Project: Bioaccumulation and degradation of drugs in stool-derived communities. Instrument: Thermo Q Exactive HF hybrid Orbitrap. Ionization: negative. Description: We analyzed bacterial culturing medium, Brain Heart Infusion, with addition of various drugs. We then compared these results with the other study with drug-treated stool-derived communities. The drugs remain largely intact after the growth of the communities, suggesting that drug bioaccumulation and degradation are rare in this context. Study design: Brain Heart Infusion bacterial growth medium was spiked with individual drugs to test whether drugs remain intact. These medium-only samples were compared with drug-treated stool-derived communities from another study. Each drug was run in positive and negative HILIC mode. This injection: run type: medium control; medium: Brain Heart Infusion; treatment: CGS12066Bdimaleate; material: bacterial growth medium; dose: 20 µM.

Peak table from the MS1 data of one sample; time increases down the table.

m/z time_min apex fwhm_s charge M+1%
84.950 0.83 9.9e5 9 - -
283.130 0.83 7.6e5 12 1 21
425.209 0.83 6.1e5 4 - -
287.125 0.83 6.0e5 12 - -
246.991 0.83 3.6e5 2 - -
256.950 0.83 2.8e5 4 - -
444.156 0.83 2.4e5 3 - -
272.114 0.83 2.2e5 5 - -
376.064 0.83 1.8e5 4 - -
171.029 0.83 1.8e5 7 - -
253.050 0.83 1.7e5 4 - -
391.184 0.83 1.6e5 8 - -
467.081 0.83 1.6e5 3 - -
179.034 0.83 1.6e5 5 - -
212.093 0.83 1.5e5 10 - -
246.044 0.83 1.5e5 9 - -
132.029 0.83 1.5e5 17 - -
110.691 0.83 1.4e5 2 - -
237.979 0.83 1.3e5 3 - -
140.985 0.83 1.3e5 6 - -
229.119 0.83 1.3e6 7 1 12
231.077 0.83 9.8e5 5 1 20
425.173 0.83 6.5e5 2 - -
112.016 0.83 6.5e5 4 - -
186.077 0.83 3.8e5 7 - -
217.065 0.83 3.1e5 5 - -
334.056 0.83 2.8e5 5 - -
168.066 0.83 2.7e5 8 - -
149.024 0.83 2.5e5 4 - -
215.053 0.83 2.4e5 2 - -
226.018 0.83 2.3e5 9 - -
340.188 0.83 2.1e5 10 - -
239.997 0.83 1.8e5 7 - -
156.996 0.83 1.8e5 4 - -
72.775 0.83 1.7e5 4 - -
456.195 0.83 1.7e5 2 - -
263.035 0.83 1.4e5 5 - -
342.203 0.84 1.2e6 5 1 20
254.067 0.84 7.6e5 3 - -
200.056 0.84 4.4e5 3 - -
303.099 0.84 3.5e5 4 - -
298.177 0.84 2.6e5 7 - -
247.109 0.84 2.5e5 4 - -
290.107 0.84 2.1e5 6 - -
162.839 0.84 1.3e5 3 - -
332.059 0.85 6.7e5 5 - -
194.996 0.85 6.3e5 7 - -
253.083 0.85 5.1e5 4 - -
288.109 0.85 3.8e5 5 - -
262.097 0.85 3.5e5 6 - -
182.028 0.85 3.2e5 9 - -
215.067 0.85 3.2e5 3 - -
80.964 0.85 2.4e5 5 - -
119.036 0.85 2.1e5 2 - -
173.926 0.85 2.0e5 6 - -
361.096 0.85 1.7e5 5 - -
308.081 0.85 1.6e5 5 - -
234.061 0.85 1.5e5 3 - -
239.104 0.85 1.3e5 11 - -
136.991 0.85 1.5e6 2 - -
237.088 0.85 3.1e5 3 - -
199.072 0.85 2.5e5 7 - -
432.145 0.85 1.9e5 3 - -
359.078 0.85 1.5e5 5 - -
227.117 0.85 1.4e5 5 - -
325.120 0.86 1.2e6 6 1 19
272.125 0.86 1.1e6 4 - -
134.046 0.86 8.3e5 6 - -
182.045 0.86 5.6e5 9 - -
389.052 0.86 5.5e5 7 - -
129.019 0.86 4.6e5 3 - -
257.067 0.86 4.0e5 7 - -
75.008 0.86 2.9e5 8 - -
102.019 0.86 2.6e5 6 - -
135.010 0.86 2.1e5 6 - -
89.004 0.86 1.8e5 5 - -
432.181 0.86 1.8e5 4 - -
567.247 0.86 1.8e5 4 - -
85.029 0.86 1.6e5 7 - -
304.048 0.86 1.5e5 7 - -
333.018 0.86 1.3e5 3 - -
115.039 0.87 1.3e6 9 - -
272.104 0.87 1.2e6 5 - -
114.019 0.87 7.3e5 6 - -
296.082 0.87 4.6e5 5 - -
243.081 0.87 3.8e5 3 - -
304.079 0.87 3.2e5 6 - -
601.159 0.87 2.6e5 5 - -
325.044 0.87 1.8e5 5 - -
99.044 0.87 1.8e5 6 - -
105.016 0.87 1.5e5 3 - -
143.034 0.88 5.9e5 5 - -
279.057 0.88 3.0e5 6 - -
301.084 0.88 2.8e5 5 - -
160.935 0.88 1.5e5 5 - -
242.093 0.88 1.4e5 5 - -
260.104 0.88 1.5e6 5 1 14
538.210 0.88 7.0e5 4 1 28
173.062 0.88 4.2e5 5 - -
142.050 0.88 3.6e5 14 - -
355.076 0.88 3.6e5 4 - -
143.045 0.88 2.5e5 5 - -
207.008 0.88 1.6e5 5 - -
468.247 0.89 1.3e6 4 1 26
309.109 0.89 1.2e6 4 - -
318.110 0.89 9.8e5 6 1 16
169.061 0.89 9.4e5 5 - -
341.044 0.89 8.6e5 4 - -
483.212 0.89 8.0e5 4 1 24
60.280 0.89 5.5e5 5 - -
127.039 0.89 3.7e5 5 - -
248.077 0.89 2.6e5 4 - -
502.231 0.89 2.5e5 4 - -
273.108 0.89 2.2e5 5 - -
181.061 0.89 1.6e5 5 - -
537.166 0.89 1.5e5 4 - -
386.194 0.89 1.3e5 4 - -
286.141 0.90 8.7e5 6 1 16
482.262 0.90 8.6e5 4 1 26
277.060 0.90 7.8e5 6 - -
263.104 0.90 6.1e5 6 - -
197.129 0.90 5.9e5 5 - -
514.231 0.90 4.9e5 5 1 39
140.035 0.90 3.7e5 9 - -
181.098 0.90 3.4e5 5 - -
169.098 0.90 2.9e5 4 - -
477.246 0.90 1.9e5 5 - -
223.109 0.90 1.7e5 6 - -
242.050 0.90 1.5e5 4 - -
207.050 0.90 4.7e5 6 - -
277.096 0.90 4.5e5 5 - -
171.946 0.90 4.2e5 2 - -
276.113 0.90 3.9e5 11 - -
596.331 0.90 2.0e5 5 - -
169.014 0.90 1.5e5 4 - -
275.104 0.91 1.3e6 4 - -
186.040 0.91 1.0e6 8 - -
505.230 0.91 8.5e5 4 1 34
219.077 0.91 7.1e5 6 1 14
60.279 0.91 5.5e5 5 - -
159.029 0.91 4.8e5 12 - -
242.116 0.91 4.4e5 5 - -
282.128 0.91 4.4e5 7 - -
386.114 0.91 3.9e5 2 - -
189.040 0.91 3.9e5 3 - -
204.087 0.91 2.9e5 3 - -
264.037 0.91 2.0e5 4 - -
271.040 0.91 1.9e5 6 - -
256.119 0.91 1.7e5 5 - -
170.082 0.91 1.7e5 3 - -
331.115 0.92 1.5e6 3 1 14
198.077 0.92 1.4e6 4 1 12
61.987 0.92 1.3e6 11 - -
115.020 0.92 1.2e6 4 - -
202.072 0.92 8.2e5 7 - -
190.076 0.92 6.8e5 3 - -
245.984 0.92 5.9e5 4 - -
385.071 0.92 4.6e5 3 - -
271.095 0.92 4.0e5 4 - -
247.099 0.92 3.8e5 2 - -
269.114 0.92 3.8e5 6 - -
79.956 0.92 3.3e5 4 - -
198.023 0.92 2.8e5 4 - -
181.017 0.92 2.5e5 2 - -
273.092 0.92 2.2e5 3 - -
305.023 0.92 1.9e5 9 - -
517.231 0.92 1.8e5 3 - -
288.073 0.92 1.6e5 2 - -
154.050 0.92 1.6e5 3 - -
162.982 0.92 1.4e5 5 - -
141.019 0.92 1.4e5 2 - -
208.011 0.92 1.4e5 2 - -
192.023 0.92 1.4e5 3 - -
331.151 0.92 1.4e6 3 1 16
181.050 0.92 1.2e6 4 - -
362.136 0.92 4.2e5 2 - -
128.071 0.92 3.5e5 9 - -
211.008 0.92 3.4e5 12 - -
161.026 0.92 3.3e5 3 - -
310.112 0.92 2.5e5 3 - -
172.007 0.92 2.2e5 4 - -
238.049 0.92 2.2e5 3 - -
271.021 0.92 1.6e5 2 - -
333.019 0.92 1.5e5 2 - -
444.199 0.92 1.4e5 3 - -
172.061 0.93 1.1e6 9 - -
330.167 0.93 1.1e6 3 - -
353.135 0.93 1.1e6 4 1 25
232.975 0.93 1.0e6 4 - -
201.038 0.93 9.5e5 3 - -
156.030 0.93 6.9e5 2 - -
460.230 0.93 6.8e5 3 - -
157.011 0.93 4.9e5 3 - -
135.026 0.93 4.3e5 4 - -
182.118 0.93 3.0e5 4 - -
213.124 0.93 2.9e5 3 - -
206.012 0.93 2.1e5 4 - -
287.033 0.93 1.4e5 3 - -
186.045 0.94 1.4e6 3 - -
89.260 0.94 7.2e5 2 - -
88.788 0.94 6.7e5 5 - -
316.151 0.94 5.9e5 3 - -
244.968 0.94 5.5e5 3 - -
80.964 0.94 4.6e5 6 - -
114.024 0.94 4.6e5 4 - -
415.220 0.94 4.1e5 4 - -
245.085 0.94 4.1e5 4 - -
231.967 0.94 3.6e5 2 - -
217.012 0.94 2.2e5 2 - -
230.067 0.94 1.8e5 5 - -
316.121 0.94 1.0e6 4 - -
87.008 0.94 9.8e5 6 - -
254.080 0.94 7.8e5 4 - -
263.125 0.94 7.2e5 4 - -
308.135 0.94 5.8e5 2 - -
71.013 0.94 5.5e5 4 - -
88.040 0.94 4.7e5 3 - -
363.141 0.94 3.6e5 3 - -
381.129 0.94 3.2e5 4 - -
278.981 0.94 3.2e5 2 - -
315.125 0.94 2.7e5 2 - -
138.019 0.94 2.7e5 3 - -
191.014 0.94 2.5e5 4 - -
173.045 0.95 1.4e6 9 - -
179.056 0.95 1.2e6 4 - -
281.099 0.95 8.3e5 4 - -
332.096 0.95 6.2e5 2 - -
366.177 0.95 6.2e5 4 - -
160.061 0.95 5.7e5 5 - -
99.925 0.95 4.8e5 6 - -
241.011 0.95 4.7e5 6 - -
201.088 0.95 2.1e5 4 - -
321.167 0.95 2.0e5 3 - -
260.970 0.96 8.6e5 4 - -
290.034 0.96 7.2e5 4 - -
229.033 0.96 6.4e5 2 - -
390.180 0.96 4.3e5 11 - -
256.077 0.96 3.2e5 3 - -
318.137 0.96 3.1e5 3 - -
194.988 0.96 2.5e5 8 - -
391.172 0.96 2.3e5 4 - -
100.003 0.96 2.2e5 4 - -
302.065 0.96 4.1e5 4 - -
152.986 0.96 3.6e5 7 - -
232.028 0.96 3.2e5 9 - -
395.149 0.96 2.6e5 3 - -
392.204 0.97 8.4e5 4 - -
174.096 0.97 3.7e5 9 - -
355.207 0.97 2.8e5 16 - -
89.029 0.98 1.1e6 5 - -
120.026 0.98 3.4e5 4 - -
265.093 0.98 2.7e5 3 - -
98.024 0.98 6.9e5 4 - -
235.046 0.98 5.6e5 5 - -
260.023 0.98 3.8e5 4 - -
269.034 0.98 3.1e5 12 - -
257.947 0.99 5.5e5 7 - -
472.230 0.99 5.0e5 5 - -
165.022 1.00 5.4e5 11 - -
209.069 1.00 5.0e5 8 - -
176.997 1.00 4.1e5 10 - -
273.017 1.00 3.1e5 14 - -
92.995 1.00 2.7e5 16 - -
354.204 1.00 1.3e6 15 - -
347.194 1.00 6.9e5 3 - -
135.970 1.00 5.4e5 14 - -
350.139 1.00 4.3e5 2 - -
287.958 1.00 3.2e5 5 - -
122.975 1.00 3.1e5 9 - -
116.664 1.01 1.2e6 5 - -
409.246 1.01 1.1e6 17 1 26
220.065 1.01 5.4e5 15 - -
273.002 1.01 4.9e5 5 - -
341.088 1.01 3.7e5 9 - -
313.102 1.01 3.3e5 4 - -
446.214 1.01 2.7e5 4 - -
240.017 1.01 1.8e5 9 - -
345.094 1.02 3.9e5 4 - -
135.026 1.02 2.5e5 4 - -
206.915 1.02 2.0e5 3 - -
331.022 1.02 1.8e5 5 - -
216.944 1.02 1.5e6 6 - -
273.073 1.02 7.0e5 4 - -
117.999 1.02 4.6e5 3 - -
449.204 1.02 3.6e5 3 - -
244.119 1.02 2.6e5 3 - -
295.110 1.02 2.4e5 3 - -
100.003 1.02 2.2e5 4 - -
245.084 1.02 2.1e5 2 - -
343.151 1.03 1.2e6 7 - -
231.012 1.03 6.6e5 7 - -
179.997 1.03 3.8e5 4 - -
154.980 1.03 3.6e5 13 - -
259.001 1.03 3.1e5 3 - -
287.086 1.03 3.1e5 4 - -
356.048 1.03 2.6e5 3 - -
194.988 1.03 2.3e5 6 - -
305.023 1.03 2.2e5 3 - -
152.035 1.04 7.1e5 6 - -
271.963 1.04 4.4e5 5 - -
426.244 1.04 3.6e5 6 - -
211.008 1.04 3.3e5 5 - -
227.067 1.04 3.0e5 4 - -
185.006 1.04 2.7e5 3 - -
263.044 1.04 2.7e5 5 - -
458.215 1.04 2.6e5 6 - -
337.030 1.04 1.7e5 6 - -
189.040 1.05 2.4e5 4 - -
255.026 1.05 2.1e5 18 - -
299.016 1.05 1.5e5 5 - -
501.200 1.05 7.0e5 2 - -
215.103 1.05 6.9e5 7 - -
433.176 1.05 1.9e5 2 - -
351.008 1.05 1.4e5 6 - -
226.072 1.06 1.3e6 6 - -
399.189 1.06 9.5e5 4 - -
128.931 1.06 7.6e5 7 - -
397.034 1.06 3.7e5 3 - -
115.039 1.06 3.0e5 5 - -
187.941 1.06 2.8e5 10 - -
153.066 1.06 2.7e5 5 - -
466.231 1.06 2.4e5 2 - -
535.187 1.06 2.3e5 4 - -
137.035 1.06 1.7e5 7 - -
214.072 1.06 1.6e5 8 - -
280.053 1.06 1.5e5 5 - -
233.066 1.06 1.4e5 4 - -
425.241 1.07 1.1e6 9 - -
470.172 1.07 4.8e5 5 - -
165.066 1.07 4.8e5 5 - -
209.004 1.07 3.7e5 15 - -
365.097 1.07 3.4e5 3 - -
325.013 1.07 3.3e5 6 - -
291.008 1.07 2.1e5 10 - -
279.018 1.07 2.0e5 5 - -
239.015 1.07 1.6e5 6 - -
234.044 1.07 1.4e5 3 - -
108.045 1.07 1.4e5 5 - -
473.166 1.07 2.8e5 3 - -
129.038 1.07 1.7e5 3 - -
181.098 1.08 7.0e5 4 - -
315.120 1.08 3.6e5 5 - -
293.076 1.08 3.4e5 5 - -
111.008 1.08 1.7e5 4 - -
226.085 1.09 5.2e5 4 - -
566.284 1.09 2.2e5 4 - -
507.153 1.09 2.1e5 4 - -
64.769 1.09 1.3e5 5 - -
212.104 1.09 8.6e5 7 1 9
519.159 1.09 8.6e5 3 1 19
193.995 1.09 3.0e5 5 - -
320.099 1.09 2.4e5 4 - -
261.065 1.09 2.3e5 5 - -
401.205 1.09 1.7e5 3 - -
504.160 1.09 1.6e5 3 - -
189.076 1.09 1.4e5 4 - -
244.076 1.10 1.5e6 6 - -
475.181 1.10 2.4e5 4 - -
438.200 1.10 1.4e5 5 - -
147.029 1.11 1.5e6 7 - -
487.187 1.11 1.2e6 4 1 24
148.062 1.11 9.0e5 7 - -
315.028 1.11 1.8e5 6 - -
181.071 1.11 1.5e5 5 - -
455.215 1.11 1.4e6 4 1 21
202.108 1.11 7.5e5 7 - -
290.034 1.11 4.5e5 5 - -
179.038 1.11 2.8e5 12 - -
228.100 1.11 2.5e5 6 - -
472.188 1.11 2.1e5 4 - -
117.055 1.11 1.8e5 7 - -
143.034 1.11 1.7e5 8 - -
509.169 1.11 1.3e5 4 - -
317.135 1.12 2.4e5 5 - -
167.082 1.12 2.0e5 4 - -
477.197 1.12 1.7e5 4 - -
101.024 1.13 7.7e5 8 - -
263.080 1.13 2.7e5 5 - -
316.065 1.13 2.5e5 6 - -
256.119 1.13 2.2e5 9 - -
161.026 1.13 1.4e5 11 - -
174.077 1.14 1.4e6 5 1 10
112.964 1.14 2.3e5 11 - -
186.077 1.14 2.0e5 8 - -
424.150 1.14 1.5e5 17 - -
500.216 1.14 1.5e5 5 - -
126.055 1.14 1.5e5 12 - -
430.183 1.14 1.4e5 5 - -
168.066 1.14 1.2e6 7 1 9
203.997 1.14 5.4e5 7 - -
171.946 1.14 3.9e5 14 - -
227.044 1.14 3.0e5 5 - -
327.029 1.14 2.9e5 6 - -
248.078 1.14 2.2e5 7 - -
238.049 1.14 2.2e5 8 - -
169.061 1.14 1.8e5 5 - -
265.068 1.14 1.3e5 5 - -
115.920 1.15 9.5e5 21 - -
230.067 1.15 4.5e5 8 - -
227.169 1.15 3.1e5 4 - -
